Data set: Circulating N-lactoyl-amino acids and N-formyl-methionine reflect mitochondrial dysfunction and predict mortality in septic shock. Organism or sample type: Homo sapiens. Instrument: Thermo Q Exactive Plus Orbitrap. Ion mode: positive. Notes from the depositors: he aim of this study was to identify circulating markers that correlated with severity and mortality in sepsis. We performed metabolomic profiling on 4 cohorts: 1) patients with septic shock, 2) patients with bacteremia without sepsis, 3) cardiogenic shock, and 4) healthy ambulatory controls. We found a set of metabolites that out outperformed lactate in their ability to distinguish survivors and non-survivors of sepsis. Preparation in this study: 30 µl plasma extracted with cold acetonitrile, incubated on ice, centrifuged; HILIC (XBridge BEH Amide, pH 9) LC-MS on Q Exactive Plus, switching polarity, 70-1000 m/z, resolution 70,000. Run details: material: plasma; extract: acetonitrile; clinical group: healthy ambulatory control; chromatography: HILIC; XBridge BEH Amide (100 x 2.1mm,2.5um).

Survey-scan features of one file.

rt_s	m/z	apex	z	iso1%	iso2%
84	123.079	2.8e8	-	-	-
84	82.053	1.3e8	-	-	-
84	125.090	9.1e6	-	-	-
84	139.074	3.3e6	-	-	-
84	140.082	3.0e6	-	-	-
84	99.055	2.8e6	-	-	-
84	137.095	1.5e6	-	-	-
87	88.076	1.1e6	-	-	-
87	96.044	9.1e5	-	-	-
88	80.049	1.4e6	1	6	-
89	834.599	9.3e6	1	50	-
89	832.583	3.2e6	1	52	-
89	792.589	3.1e6	1	53	-
89	830.568	1.5e6	1	49	-
89	818.604	1.2e6	1	54	-
89	790.573	1.0e6	1	52	-
90	806.569	4.2e7	1	51	-
90	808.583	3.4e7	1	48	-
90	794.604	6.8e6	1	54	-
90	766.573	5.8e6	1	55	-
90	89.617	2.4e6	-	-	-
90	89.841	1.6e6	-	-	-
90	804.553	1.6e6	1	55	-
90	90.176	1.2e6	-	-	-
90	89.728	1.1e6	-	-	-
90	84.394	9.4e5	-	-	-
91	782.569	1.4e8	1	47	-
91	810.599	4.9e7	1	48	23
91	780.553	1.9e7	1	48	-
91	768.588	6.7e6	1	45	22
91	87.062	3.9e6	1	3	-
91	90.065	2.5e6	-	-	-
91	796.583	2.0e6	1	56	-
91	86.726	1.0e6	-	-	-
93	784.582	5.5e7	1	43	-
93	86.950	8.4e6	-	-	-
93	87.398	3.1e6	1	5	-
93	754.538	1.8e6	1	53	-
93	768.553	1.4e6	1	43	-
93	87.286	1.2e6	-	-	-
94	758.569	2.1e8	1	46	-
94	786.599	5.9e7	1	45	15
94	756.553	1.0e7	1	48	-
94	772.584	3.3e6	1	49	27
94	744.553	2.9e6	1	42	-
94	87.174	2.3e6	-	-	-
94	744.589	2.1e6	1	45	-
94	742.574	2.0e6	1	49	-
94	87.509	1.4e6	-	-	-
95	84.284	1.4e7	-	-	-
95	732.553	8.1e6	1	41	-
95	730.537	4.7e6	1	43	-
95	734.567	2.6e6	1	42	9
95	84.507	2.4e6	-	-	-
95	746.567	1.5e6	1	43	-
95	84.619	1.2e6	-	-	-
95	130.065	1.2e6	-	-	-
95	114.091	1.1e6	-	-	-
96	195.087	3.3e7	1	8	-
96	706.537	1.2e6	1	42	-
97	403.360	1.2e7	1	24	3
97	701.558	1.1e7	1	45	-
97	426.357	6.1e6	1	26	-
97	400.342	4.8e6	1	24	-
97	729.590	4.0e6	1	42	-
97	424.341	4.0e6	1	28	-
97	675.543	4.0e6	1	47	10
97	146.063	1.7e6	-	-	-
97	114.091	1.5e6	1	8	-
97	428.374	1.3e6	1	22	-
97	398.326	1.3e6	-	-	-
97	758.626	1.0e6	-	-	-
97	673.527	9.9e5	1	42	-
97	904.589	9.4e5	1	44	24
99	703.574	1.6e7	1	41	11
99	381.367	1.4e7	1	22	3
99	811.664	1.6e6	1	52	-
99	785.649	1.5e6	1	46	-
99	731.604	1.2e6	1	47	-
99	80.049	1.2e6	-	-	-
99	689.558	1.2e6	1	45	-
99	372.310	1.1e6	1	24	-
99	757.621	9.6e5	-	-	-
99	813.680	9.4e5	1	37	-
100	480.344	4.1e6	1	30	-
100	370.295	3.4e6	1	20	-
100	572.371	1.1e6	1	29	-
100	550.386	1.0e6	1	29	-
101	568.339	6.7e6	1	33	-
101	570.355	2.4e6	1	34	-
101	548.369	1.0e6	1	46	-
101	299.139	9.9e5	1	22	-
102	524.371	9.4e7	1	29	5
102	522.355	7.1e7	1	28	-
102	544.339	5.1e7	1	30	-
102	546.355	1.4e7	1	32	-
102	184.073	3.2e6	1	6	-
102	368.279	2.0e6	1	25	-
103	520.339	1.4e8	1	29	-
103	510.355	5.6e6	1	26	6
103	542.323	5.6e6	1	29	-
103	508.376	1.4e6	1	31	-
103	344.279	1.4e6	1	20	-
104	496.339	3.0e8	1	27	4
104	991.671	3.8e6	1	52	15
104	526.292	2.9e6	1	30	-
104	104.107	9.7e5	-	-	-
104	508.339	9.3e5	1	32	-
106	494.324	8.0e6	1	30	-
106	502.292	5.4e6	1	30	-
106	482.324	5.1e6	1	25	4
106	482.360	2.5e6	1	25	-
106	342.263	2.0e6	1	23	-
106	554.392	1.8e6	1	32	7
106	480.308	1.5e6	1	26	-
106	519.326	1.3e6	-	-	-
107	100.076	1.5e7	-	-	-
108	478.292	4.6e6	1	25	-
109	468.308	4.9e6	1	25	4
109	454.292	1.5e6	1	23	4
109	426.357	9.5e5	-	-	-
110	181.072	1.7e7	1	7	-
110	403.360	2.6e6	1	24	2
110	144.102	1.0e6	1	6	-
110	400.341	1.0e6	-	-	-
111	100.076	5.7e7	1	6	-
113	381.367	4.2e6	1	20	3
114	370.295	1.0e6	1	28	-
116	480.344	9.4e5	-	-	-
117	123.055	4.5e6	1	6	-
117	118.086	1.3e6	1	7	-
124	185.128	8.3e6	1	10	-
133	169.097	1.5e6	1	11	-
134	153.066	1.2e7	1	7	1
134	568.339	1.9e6	1	31	-
135	524.371	2.4e7	1	28	5
135	544.339	1.3e7	1	32	-
135	546.355	4.0e6	1	30	-
138	522.355	1.9e7	1	30	-
138	510.355	1.6e6	1	31	-
139	542.322	2.7e6	1	29	-
140	496.340	1.2e8	1	27	4
140	520.339	4.6e7	1	29	-
140	494.324	3.5e6	1	27	-
140	316.248	3.4e6	1	20	-
140	468.308	2.8e6	1	25	4
140	478.292	2.4e6	1	25	-
140	482.324	2.1e6	1	23	6
140	554.392	2.1e6	1	30	6
140	502.292	2.1e6	1	28	-
140	991.671	1.5e6	1	54	18
141	518.322	4.8e6	1	26	-
141	526.292	1.2e6	1	33	-
150	314.232	3.9e6	1	18	-
153	96.044	1.4e6	1	5	-
156	121.072	9.5e5	1	2	-
170	291.236	1.1e7	1	16	2
170	310.201	2.0e6	1	19	2
172	288.217	3.0e6	1	16	1
185	269.126	2.4e6	1	14	-
185	285.100	9.7e5	1	25	7
187	159.028	4.1e6	1	5	-
188	305.197	2.1e6	1	17	1
189	137.046	2.0e7	1	5	1
191	247.144	8.6e7	1	15	1
191	286.201	1.3e7	1	15	1
191	188.070	1.2e7	1	12	-
191	113.035	7.8e6	1	3	-
191	250.104	3.8e6	1	11	-
191	360.202	1.8e6	1	15	-
191	245.077	1.1e6	-	-	-
194	136.048	3.1e6	-	-	-
194	114.079	9.2e5	-	-	-
195	114.060	2.0e6	-	-	-
195	332.243	1.6e6	1	21	-
195	114.026	1.3e6	-	-	-
195	249.107	1.0e6	-	-	-
196	227.125	8.2e7	1	9	-
196	114.070	5.9e6	1	3	36
196	114.062	4.5e6	1	6	10
196	228.122	1.8e6	-	-	-
196	114.059	1.2e6	-	-	-
198	114.066	8.1e8	1	0	-
198	115.069	3.6e7	1	2	-
198	115.063	9.4e6	-	-	-
198	166.072	1.6e6	-	-	-
200	118.086	1.2e6	-	-	-
202	166.072	2.6e6	1	8	-
206	247.092	1.0e6	1	11	-
207	260.185	3.2e6	1	14	1
209	116.107	2.1e6	1	7	-
213	181.053	2.9e6	1	7	4
215	150.112	1.2e6	1	6	-
220	713.066	3.1e6	1	10	79
220	338.050	2.8e6	-	-	-
220	340.047	2.3e6	-	-	-
220	336.053	1.5e6	-	-	-
220	717.060	1.4e6	1	7	43
220	709.072	1.3e6	1	10	-
220	446.053	1.2e6	-	-	-
220	342.044	9.6e5	-	-	-
221	265.118	2.4e7	1	14	1
221	130.050	2.9e6	1	5	-
221	711.069	2.6e6	1	11	-
221	199.082	1.6e6	1	8	-
221	181.072	1.5e6	1	8	-
221	444.056	1.2e6	-	-	-
221	280.154	1.0e6	1	17	-
223	304.212	3.1e6	1	16	2
225	169.061	5.1e6	1	8	1
227	130.061	2.2e6	1	5	-
227	121.028	1.3e6	1	6	-
228	255.226	3.3e7	1	12	1
228	246.170	7.9e6	1	13	1
230	146.027	7.3e6	1	5	5
230	146.117	1.2e6	1	8	-
235	422.108	1.8e6	1	20	4
235	122.081	1.1e6	1	5	5
241	118.086	1.2e6	-	-	-
242	118.123	1.3e6	1	6	-
242	244.154	1.0e6	1	11	-
245	205.097	1.1e8	1	13	-
245	188.070	8.7e7	1	12	-
245	227.079	1.3e7	1	12	-
245	159.092	3.9e6	1	12	-
245	146.060	3.0e6	1	8	-
245	409.186	2.2e6	1	27	-
245	132.081	1.4e6	1	9	-
245	130.065	1.1e6	1	9	-
246	243.053	6.9e6	1	12	8
246	249.061	3.5e6	1	10	-
246	175.071	2.5e6	1	9	-
246	144.081	1.6e6	1	12	-
247	118.065	3.3e6	1	8	6
247	131.049	2.3e6	-	-	-
247	114.066	1.8e6	-	-	-
247	91.054	1.0e6	1	9	-
248	166.086	2.4e8	1	10	-
248	120.081	1.2e8	1	0	-
248	121.084	1.1e7	1	3	-
248	103.054	9.1e6	1	8	-
248	209.092	7.3e6	1	11	-
248	149.060	2.6e6	1	8	-
248	231.074	2.5e6	1	10	-
248	192.065	1.7e6	1	13	-
248	107.049	1.6e6	1	6	-
249	235.173	3.5e7	1	12	1
249	210.050	1.5e6	1	9	-
250	232.154	9.0e6	1	13	1
250	86.096	3.4e6	1	4	-
254	86.096	9.2e7	1	0	-
254	118.086	2.0e6	-	-	-
255	132.102	2.6e8	1	0	-
255	133.105	1.7e7	1	2	1
255	87.100	5.5e6	1	2	-
255	176.066	1.7e6	1	7	-
257	86.096	8.3e7	1	0	-
260	267.059	4.2e6	1	11	1
260	94.065	3.6e6	1	7	-
261	142.086	3.9e6	1	7	-
262	242.100	1.6e6	1	9	-
263	202.118	3.3e6	1	8	-
263	220.118	1.4e6	1	9	7
266	86.096	7.8e7	1	6	-
266	176.066	1.4e6	-	-	-
266	221.092	1.3e6	-	-	-
267	132.102	1.4e8	1	7	-
268	130.086	8.0e7	1	7	-
268	84.081	1.4e7	-	-	-
268	148.097	1.9e6	1	8	-
269	104.107	1.9e6	-	-	-
271	114.066	9.2e5	-	-	-
272	139.050	6.7e6	1	7	-
272	244.079	3.4e6	1	8	-
272	86.060	2.0e6	1	4	2
273	218.139	2.6e7	1	11	1
273	221.157	2.3e7	1	11	1
273	158.117	1.9e6	1	8	-
274	150.058	4.1e7	1	6	5
274	133.032	1.3e7	1	5	5
274	104.053	4.7e6	1	4	5
274	194.022	1.2e6	1	5	5
274	246.095	1.0e6	-	-	-
279	118.086	4.6e8	1	0	-
279	235.165	3.5e7	1	10	1
279	119.090	2.5e7	1	2	-
279	257.147	1.6e7	1	10	1
279	140.068	1.3e7	1	5	-
279	221.186	8.4e6	1	11	-
279	261.181	3.7e6	1	12	-
279	156.042	1.6e6	1	6	7
280	144.102	2.2e7	1	8	-
282	118.082	2.8e6	-	-	-
284	176.139	5.7e6	1	9	-
284	150.058	1.6e6	-	-	-
285	104.107	1.7e8	1	5	-
285	411.049	4.4e6	1	10	2
285	91.054	1.5e6	1	7	-
285	94.065	1.2e6	1	8	-
286	182.081	8.2e7	1	10	-
286	136.076	1.6e7	1	8	1
288	165.055	1.8e7	1	10	1
288	123.044	5.5e6	1	7	-
288	119.049	2.7e6	1	8	-
288	147.044	2.7e6	1	8	-
288	95.049	1.0e6	1	7	-
288	104.111	9.4e5	-	-	-
290	138.055	1.4e8	1	8	-
290	180.049	4.1e6	1	4	-
290	196.108	1.4e6	1	9	-
290	391.101	9.7e5	1	7	-
291	148.097	4.3e6	1	6	-
291	119.016	3.9e6	1	4	5
292	118.086	2.4e8	1	0	-
292	72.081	5.5e7	1	0	-
292	119.090	1.3e7	1	2	-
292	158.067	2.9e6	1	4	-
292	148.004	2.8e6	-	-	-
292	73.084	2.6e6	1	2	-
292	110.060	1.8e6	1	7	-
293	72.081	5.4e7	1	0	-
293	243.101	2.2e6	1	8	5
293	523.047	1.3e6	1	14	17
293	398.033	1.1e6	1	7	13
295	126.022	5.3e7	1	2	4
295	72.081	4.1e7	1	0	-
295	262.165	1.3e6	1	15	-
295	773.076	1.2e6	1	21	27
295	160.097	1.1e6	-	-	-
296	146.081	1.3e6	-	-	-
296	294.154	1.2e6	1	15	-
296	251.036	1.1e6	-	-	-
297	171.076	5.3e6	1	8	-
297	316.136	1.0e6	1	13	-
298	207.142	7.0e7	1	10	1
298	104.071	1.0e7	1	4	-
299	204.123	3.0e8	1	9	1
299	146.081	7.6e6	1	7	-
299	85.028	3.6e6	1	5	-
299	226.105	1.7e6	1	10	-
299	407.238	1.2e6	-	-	-
302	229.154	1.2e7	1	12	-
302	138.052	2.6e6	1	5	-
302	169.986	2.1e6	1	3	5
302	117.068	1.7e6	-	-	-
302	160.034	1.2e6	-	-	-
303	130.086	1.2e7	1	7	-
303	137.071	4.9e6	1	8	-
303	195.074	2.0e6	-	-	-
303	140.068	1.7e6	-	-	-
303	84.081	1.3e6	-	-	-
303	175.108	1.1e6	1	7	-
304	116.071	5.2e8	1	0	-
304	117.074	3.1e7	1	2	1
304	70.065	1.2e7	1	8	-
304	205.068	7.1e6	1	6	1
304	212.103	1.9e6	1	11	-
305	203.053	7.0e7	1	7	1
305	209.073	5.1e7	1	0	1
305	173.092	7.8e6	1	8	-
305	244.079	3.7e6	-	-	-
305	186.112	3.6e6	1	13	-
305	126.022	3.4e6	-	-	-
305	208.069	3.1e6	-	-	-
305	250.099	2.7e6	-	-	-
305	241.154	1.6e6	1	16	-
305	397.121	1.4e6	1	8	-
305	145.097	1.3e6	-	-	-
305	389.136	1.2e6	1	11	-
305	391.101	9.4e5	1	13	-
306	219.026	9.2e5	-	-	-
307	141.066	2.3e7	1	7	-
307	182.081	5.6e6	1	10	-
307	240.095	2.0e6	1	8	-
307	198.087	1.1e6	-	-	-
309	282.119	4.6e6	1	12	-
309	248.149	2.8e6	1	11	-
309	157.061	1.7e6	1	6	-
309	132.102	1.6e6	-	-	-
309	272.076	1.5e6	1	12	-
309	188.128	1.3e6	1	10	-
309	165.055	1.3e6	-	-	-
310	104.071	4.1e6	-	-	-
310	198.097	2.8e6	1	6	-
310	312.111	2.5e6	1	12	4
310	204.118	2.0e6	-	-	-
310	318.131	1.7e6	1	6	-
311	180.087	1.8e6	1	7	-
312	247.092	2.4e6	1	9	-
312	136.076	1.4e6	-	-	-
312	186.107	1.3e6	-	-	-
313	105.074	2.1e6	1	10	-
313	120.065	1.9e6	1	5	2
313	286.119	1.9e6	-	-	-
313	148.097	1.7e6	1	7	-
313	132.065	1.1e6	1	6	-
314	230.096	7.7e6	1	9	4
314	252.077	3.9e6	1	10	-
314	106.086	1.8e6	1	4	-
314	366.116	1.3e6	1	17	-
